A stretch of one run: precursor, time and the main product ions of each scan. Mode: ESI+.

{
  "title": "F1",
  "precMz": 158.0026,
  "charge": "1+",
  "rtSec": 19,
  "m_z": [128.9509,125.0026,116.9612,115.9642,106.9921,97.0077,84.9599,79.0215,78.9973,55.9349],
  "rel_int": [11,100,6,8,55,32,20,17,8,7]
}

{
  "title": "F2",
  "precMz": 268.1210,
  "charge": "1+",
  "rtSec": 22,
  "m_z": [268.1192,250.1073,224.1284,208.0973,192.1021,190.0858,165.1108,164.1073,137.0667,136.0619],
  "rel_int": [33,9,9,4,18,4,5,42,4,100]
}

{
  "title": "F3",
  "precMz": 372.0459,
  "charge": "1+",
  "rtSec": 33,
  "m_z": [304.0574,285.0090,278.0787,261.0714,260.0681,233.0766,232.0735,91.0574,73.0471],
  "rel_int": [4,4,4,19,100,4,29,9,5]
}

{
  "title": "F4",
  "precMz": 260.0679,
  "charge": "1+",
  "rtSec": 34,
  "m_z": [260.0678,242.0814,237.9082,233.0765,232.0736,215.1101,215.0905,214.1077,196.0972,101.0598],
  "rel_int": [49,5,7,16,100,6,4,33,5,17]
}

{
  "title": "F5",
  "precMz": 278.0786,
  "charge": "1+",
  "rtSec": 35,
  "m_z": [278.0782,260.0683,238.0865,235.1692,231.9331,213.9226,167.0341,149.0235,80.9479,57.0704],
  "rel_int": [32,7,17,15,8,24,4,100,4,22]
}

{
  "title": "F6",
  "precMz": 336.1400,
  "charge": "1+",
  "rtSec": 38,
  "m_z": [336.1439,308.8776,299.9914,246.1488,83.8711],
  "rel_int": [100,4,5,16,4]
}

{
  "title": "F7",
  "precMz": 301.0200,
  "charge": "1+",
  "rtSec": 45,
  "m_z": [222.0623,221.0808,221.0592,214.0859,204.0329,186.0903,185.0820],
  "rel_int": [9,4,100,8,4,24,9]
}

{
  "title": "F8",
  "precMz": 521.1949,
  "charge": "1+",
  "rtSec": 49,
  "m_z": [400.8850,300.0624,273.0932,272.0896,221.8984,167.0561,135.9764,95.0509,93.0793,91.0576],
  "rel_int": [5,9,12,100,6,20,5,6,5,6]
}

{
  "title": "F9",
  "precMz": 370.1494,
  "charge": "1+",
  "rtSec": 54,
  "m_z": [370.1496,355.0715,327.1635,326.1600,308.1482,285.0093,264.1586,262.1447,91.0575,73.0472],
  "rel_int": [36,41,23,80,23,50,14,14,100,39]
}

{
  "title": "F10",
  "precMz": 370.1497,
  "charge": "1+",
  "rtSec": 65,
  "m_z": [370.1505,355.0705,326.1598,308.1479,285.0092,264.1595,262.1437,169.1106,91.0574,73.0470],
  "rel_int": [35,35,100,25,48,21,19,21,85,44]
}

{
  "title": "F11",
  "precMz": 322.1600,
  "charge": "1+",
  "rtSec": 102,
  "m_z": [322.1645,291.1429,290.1382,273.1260,256.9084,244.0962,217.1098,192.1020,173.1192,84.9596],
  "rel_int": [100,7,39,7,6,11,8,61,8,6]
}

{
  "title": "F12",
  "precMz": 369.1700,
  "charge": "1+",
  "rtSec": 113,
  "m_z": [351.1629,350.1602,318.1328,304.1176,272.0907,164.1071,159.0653,145.0496,131.0340,113.0235],
  "rel_int": [14,61,16,23,24,35,100,18,20,12]
}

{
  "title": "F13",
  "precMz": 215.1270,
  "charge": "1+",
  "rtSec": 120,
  "m_z": [215.1292,213.1136,158.0273,157.0263,141.0004,127.1119,95.0493],
  "rel_int": [100,5,1,3,2,1,1]
}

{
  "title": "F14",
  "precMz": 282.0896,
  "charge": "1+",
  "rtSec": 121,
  "m_z": [282.0899,213.1137,207.0428,206.0392,205.0470,158.0070,125.0907,124.0870,108.0445,92.0495],
  "rel_int": [18,7,9,100,10,43,10,58,27,16]
}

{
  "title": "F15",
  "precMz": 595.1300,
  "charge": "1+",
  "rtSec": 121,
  "m_z": [485.3039,344.0550,335.0470,318.0501,317.0467,237.1112],
  "rel_int": [11,4,7,13,100,4]
}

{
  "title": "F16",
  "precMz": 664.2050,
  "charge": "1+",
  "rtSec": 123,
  "m_z": [387.1246,386.1213,368.1109,342.1312,324.1203,229.1029,228.0997,211.0927,210.0891,207.0267],
  "rel_int": [14,72,18,18,10,9,80,10,100,19]
}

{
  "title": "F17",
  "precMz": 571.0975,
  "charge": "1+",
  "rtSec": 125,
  "m_z": [302.0754,301.0726,293.0135,146.0689],
  "rel_int": [13,100,18,4]
}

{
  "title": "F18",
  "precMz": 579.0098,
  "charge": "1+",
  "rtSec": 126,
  "m_z": [485.3031,363.0102,346.0024,345.0002,326.9885,309.9900,308.9872,301.0721,271.0313,156.0117],
  "rel_int": [13,12,9,61,10,14,100,8,11,17]
}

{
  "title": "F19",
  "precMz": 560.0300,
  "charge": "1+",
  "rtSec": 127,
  "m_z": [363.0121,345.0009,272.0354,271.0317,158.0072,157.0148,156.0114,116.0280,108.0444,92.0497],
  "rel_int": [8,26,9,76,3,7,100,9,28,9]
}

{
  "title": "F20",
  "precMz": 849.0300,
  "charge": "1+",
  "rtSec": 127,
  "m_z": [723.8935,647.9701,625.9625,579.0027,363.0093,344.9996,326.9892,308.9879,271.0320,156.0117],
  "rel_int": [6,7,8,18,22,100,19,50,24,24]
}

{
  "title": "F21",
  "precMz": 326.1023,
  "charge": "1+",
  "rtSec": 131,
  "m_z": [326.1023,298.0700,282.0760,270.0754,237.8603,210.0565,174.9928,98.9842],
  "rel_int": [100,24,35,4,4,4,7,36]
}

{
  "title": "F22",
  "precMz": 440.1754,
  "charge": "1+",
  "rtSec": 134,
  "m_z": [440.1756,286.1303,255.1465,254.1428,253.1344,226.1445,152.1069,145.0202,131.9386,50.9747],
  "rel_int": [100,5,5,6,4,4,4,3,3,2]
}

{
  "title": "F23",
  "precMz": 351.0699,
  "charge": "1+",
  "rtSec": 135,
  "m_z": [351.0696,287.1080,206.0881,205.0848,174.0982,173.0949,90.9767],
  "rel_int": [100,5,5,49,4,42,8]
}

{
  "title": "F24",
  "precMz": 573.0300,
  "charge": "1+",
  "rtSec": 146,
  "m_z": [289.0124,288.0206,287.0172,286.0231,285.0204,158.0070,157.0151,156.0115,108.0444,92.0497],
  "rel_int": [5,12,48,10,14,17,17,100,19,7]
}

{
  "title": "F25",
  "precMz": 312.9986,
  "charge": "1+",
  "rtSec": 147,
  "m_z": [185.0092,184.0063,156.0115,148.0505,138.0550,136.0393,130.0168,120.0443,108.0442,93.0336],
  "rel_int": [8,100,21,26,9,25,15,22,16,13]
}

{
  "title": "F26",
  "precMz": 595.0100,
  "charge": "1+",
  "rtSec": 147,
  "m_z": [310.9972,310.0006,308.9988,308.0054,307.0018,89.0599],
  "rel_int": [9,23,100,20,34,4]
}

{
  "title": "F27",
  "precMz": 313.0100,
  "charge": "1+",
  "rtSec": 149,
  "m_z": [248.9006,198.0224,184.0064,148.0507,138.0549,136.0392,130.0168,120.0447,93.0336,65.0390],
  "rel_int": [20,8,100,25,5,27,12,17,14,8]
}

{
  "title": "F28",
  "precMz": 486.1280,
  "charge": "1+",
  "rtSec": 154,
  "m_z": [486.1271,458.0938,340.1436,340.0757,280.1181,220.0269,137.1463,90.9768,89.0597,73.0287],
  "rel_int": [100,8,19,8,6,6,6,7,7,12]
}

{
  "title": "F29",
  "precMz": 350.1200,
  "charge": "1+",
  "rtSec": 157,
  "m_z": [350.1230,282.9064,222.1120,204.1013,176.1066,147.0676,90.9767,69.0810,56.0573],
  "rel_int": [100,5,15,13,9,4,41,3,3]
}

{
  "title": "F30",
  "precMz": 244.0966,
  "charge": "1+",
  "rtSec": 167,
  "m_z": [244.0968,215.0228,197.0120,170.1849,118.0077,105.0335,87.0442,59.9060],
  "rel_int": [100,3,13,2,2,2,2,1]
}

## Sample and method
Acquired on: Q Exactive
Run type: standard
Material: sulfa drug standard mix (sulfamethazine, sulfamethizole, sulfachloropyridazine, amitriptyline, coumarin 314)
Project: ONR RatStudy
Keywords: Sleep Deprivation
Repository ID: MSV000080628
